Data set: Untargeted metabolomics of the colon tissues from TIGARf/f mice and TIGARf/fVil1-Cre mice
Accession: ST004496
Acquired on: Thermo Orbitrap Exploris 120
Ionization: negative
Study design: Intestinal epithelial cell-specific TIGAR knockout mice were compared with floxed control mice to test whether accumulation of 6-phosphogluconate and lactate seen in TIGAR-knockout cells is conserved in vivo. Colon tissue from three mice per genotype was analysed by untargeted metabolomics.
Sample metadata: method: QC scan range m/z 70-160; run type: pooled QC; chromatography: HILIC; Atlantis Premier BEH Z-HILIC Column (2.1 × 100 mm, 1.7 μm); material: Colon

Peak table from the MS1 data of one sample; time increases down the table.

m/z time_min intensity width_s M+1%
85.9996 7.67 2.9e4 17 -
90.0097 7.67 2.7e4 14 -
80.0016 7.68 8.9e4 4 -
98.0248 7.68 5.6e4 3 -
109.0159 7.68 5.1e4 2 -
75.0087 7.68 4.8e4 6 -
117.9287 7.68 4.7e4 2 -
116.0254 7.68 1.5e4 11 -
123.0311 7.68 7.5e3 4 -
112.0468 7.68 5.8e3 5 -
108.0315 7.69 2.9e4 5 -
111.0088 7.69 1.7e4 26 -
140.0465 7.69 1.3e4 15 -
122.0247 7.69 1.0e4 43 -
127.8973 7.69 8.3e3 115 -
83.0279 7.69 6.3e3 9 -
96.0203 7.70 1.3e5 3 -
80.0016 7.70 9.3e4 3 -
79.0176 7.70 2.6e4 4 -
103.0175 7.70 1.5e4 4 -
85.0072 7.70 6.0e3 8 -
145.0268 7.71 7.1e4 3 -
112.9225 7.71 2.8e4 4 -
71.0138 7.72 2.3e4 10 -
122.0346 7.72 1.5e4 6 -
126.0309 7.72 6.9e4 8 -
143.1077 7.72 6.3e4 7 -
146.9687 7.72 4.4e4 9 -
116.0717 7.72 3.0e4 3 9
95.0250 7.72 2.1e4 9 -
112.0536 7.72 1.5e4 15 -
112.0406 7.72 8.7e3 7 -
116.9306 7.72 8.0e3 7 -
100.9461 7.73 3.1e4 7 -
146.9586 7.73 2.1e4 12 -
113.0356 7.73 1.5e4 2 8
111.0200 7.76 7.7e4 17 -
112.9857 7.76 5.1e4 3 -
101.0244 7.77 1.3e4 89 -
85.0059 7.77 6.8e3 4 -
